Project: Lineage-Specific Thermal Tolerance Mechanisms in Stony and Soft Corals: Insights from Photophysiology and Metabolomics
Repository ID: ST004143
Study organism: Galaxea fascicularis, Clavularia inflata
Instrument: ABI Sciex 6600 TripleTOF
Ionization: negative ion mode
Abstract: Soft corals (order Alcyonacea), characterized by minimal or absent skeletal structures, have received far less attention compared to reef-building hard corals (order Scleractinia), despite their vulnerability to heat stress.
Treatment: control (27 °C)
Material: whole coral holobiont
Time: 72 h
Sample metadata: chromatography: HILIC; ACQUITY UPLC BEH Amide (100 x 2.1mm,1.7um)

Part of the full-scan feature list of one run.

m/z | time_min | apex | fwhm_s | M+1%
511.292 | 1.64 | 9.2e6 | 7 | 30
287.089 | 1.64 | 4.9e6 | 9 | 17
269.078 | 1.64 | 3.1e6 | 11 | -
277.217 | 1.64 | 2.7e6 | 8 | -
857.603 | 1.64 | 2.1e6 | 18 | -
893.639 | 1.64 | 1.7e6 | 7 | 55
229.196 | 1.64 | 1.7e6 | 7 | -
475.295 | 1.64 | 1.1e6 | 11 | -
936.581 | 1.64 | 8.5e5 | 13 | -
865.511 | 1.64 | 8.5e5 | 13 | -
588.449 | 1.64 | 7.7e5 | 9 | -
236.068 | 1.64 | 7.0e5 | 4 | -
126.031 | 1.64 | 7.0e5 | 23 | -
460.284 | 1.65 | 1.3e7 | 13 | 26
569.299 | 1.65 | 5.1e6 | 7 | 38
367.249 | 1.65 | 2.7e6 | 7 | -
171.030 | 1.65 | 2.5e6 | 15 | -
85.006 | 1.65 | 2.3e6 | 3 | -
574.288 | 1.65 | 1.2e6 | 5 | -
671.449 | 1.65 | 1.1e6 | 6 | -
181.087 | 1.65 | 1.1e6 | 12 | -
85.008 | 1.65 | 1.0e6 | 9 | -
856.635 | 1.65 | 9.5e5 | 7 | -
181.038 | 1.65 | 9.3e5 | 16 | -
524.407 | 1.65 | 9.1e5 | 9 | -
98.033 | 1.65 | 8.7e5 | 19 | -
352.104 | 1.65 | 8.5e5 | 16 | -
126.056 | 1.65 | 7.4e5 | 21 | -
99.045 | 1.65 | 7.4e5 | 18 | -
708.412 | 1.65 | 6.9e5 | 5 | -
305.176 | 1.66 | 6.8e6 | 20 | 22
608.389 | 1.66 | 2.7e6 | 11 | -
635.413 | 1.66 | 2.6e6 | 7 | 43
280.119 | 1.66 | 1.5e6 | 14 | -
182.049 | 1.66 | 1.2e6 | 5 | -
446.268 | 1.66 | 9.8e5 | 15 | -
174.020 | 1.66 | 7.2e5 | 7 | -
152.035 | 1.66 | 7.1e5 | 20 | -
927.512 | 1.66 | 7.0e5 | 7 | -
643.418 | 1.67 | 2.4e6 | 7 | 41
251.202 | 1.67 | 1.6e6 | 7 | -
594.378 | 1.67 | 1.4e6 | 7 | -
841.614 | 1.67 | 1.3e6 | 10 | -
621.398 | 1.67 | 1.1e6 | 7 | -
86.001 | 1.67 | 1.1e6 | 13 | -
830.582 | 1.67 | 9.9e5 | 9 | -
85.001 | 1.67 | 9.6e5 | 38 | -
451.283 | 1.67 | 9.3e5 | 9 | -
588.205 | 1.67 | 8.1e5 | 8 | -
956.546 | 1.67 | 7.6e5 | 7 | -
141.017 | 1.67 | 7.6e5 | 4 | -
239.068 | 1.67 | 7.4e5 | 8 | -
784.623 | 1.67 | 7.1e5 | 12 | -
558.402 | 1.68 | 1.0e7 | 7 | 38
541.269 | 1.68 | 2.0e6 | 11 | -
227.202 | 1.68 | 1.8e6 | 7 | -
149.036 | 1.68 | 1.6e6 | 9 | -
438.334 | 1.68 | 1.5e6 | 33 | -
261.186 | 1.68 | 1.3e6 | 7 | -
249.186 | 1.68 | 1.2e6 | 8 | -
173.036 | 1.68 | 1.2e6 | 22 | -
86.025 | 1.68 | 1.0e6 | 24 | -
74.025 | 1.68 | 8.0e5 | 10 | -
98.976 | 1.68 | 7.7e5 | 16 | -
880.622 | 1.68 | 6.8e5 | 8 | -
171.103 | 1.69 | 1.2e7 | 5 | 12
365.270 | 1.69 | 8.0e6 | 5 | 26
837.613 | 1.69 | 5.4e6 | 12 | 53
854.629 | 1.69 | 4.9e6 | 13 | 63
347.259 | 1.69 | 2.1e6 | 5 | -
676.429 | 1.69 | 1.8e6 | 5 | 39
570.401 | 1.69 | 1.0e6 | 8 | -
576.439 | 1.69 | 8.7e5 | 8 | -
587.392 | 1.69 | 6.9e5 | 5 | -
840.614 | 1.70 | 1.9e6 | 11 | -
383.280 | 1.70 | 8.3e5 | 3 | -
379.115 | 1.70 | 7.6e5 | 12 | -
216.088 | 1.72 | 4.4e6 | 15 | -
662.413 | 1.72 | 3.6e6 | 6 | 40
823.597 | 1.72 | 1.2e6 | 19 | -
607.382 | 1.73 | 7.8e6 | 7 | -
580.363 | 1.73 | 7.0e6 | 7 | 34
86.001 | 1.73 | 9.9e5 | 5 | -
118.918 | 1.74 | 8.2e5 | 22 | -
72.045 | 1.74 | 7.7e5 | 3 | -
234.041 | 1.74 | 7.0e5 | 11 | -
530.370 | 1.75 | 2.6e6 | 8 | 30
241.083 | 1.75 | 2.1e6 | 8 | -
433.309 | 1.75 | 1.1e6 | 11 | -
735.534 | 1.76 | 2.8e6 | 12 | -
1033.537 | 1.76 | 2.1e6 | 12 | 58
634.381 | 1.76 | 2.0e6 | 6 | 37
1031.522 | 1.76 | 1.2e6 | 12 | -
327.218 | 1.76 | 9.5e5 | 3 | -
831.570 | 1.76 | 7.4e5 | 9 | -
710.522 | 1.76 | 7.4e5 | 12 | -
794.608 | 1.77 | 3.5e6 | 14 | 52
1059.552 | 1.77 | 2.1e6 | 14 | 63
552.331 | 1.78 | 8.5e5 | 13 | -
765.567 | 1.78 | 8.2e5 | 11 | -
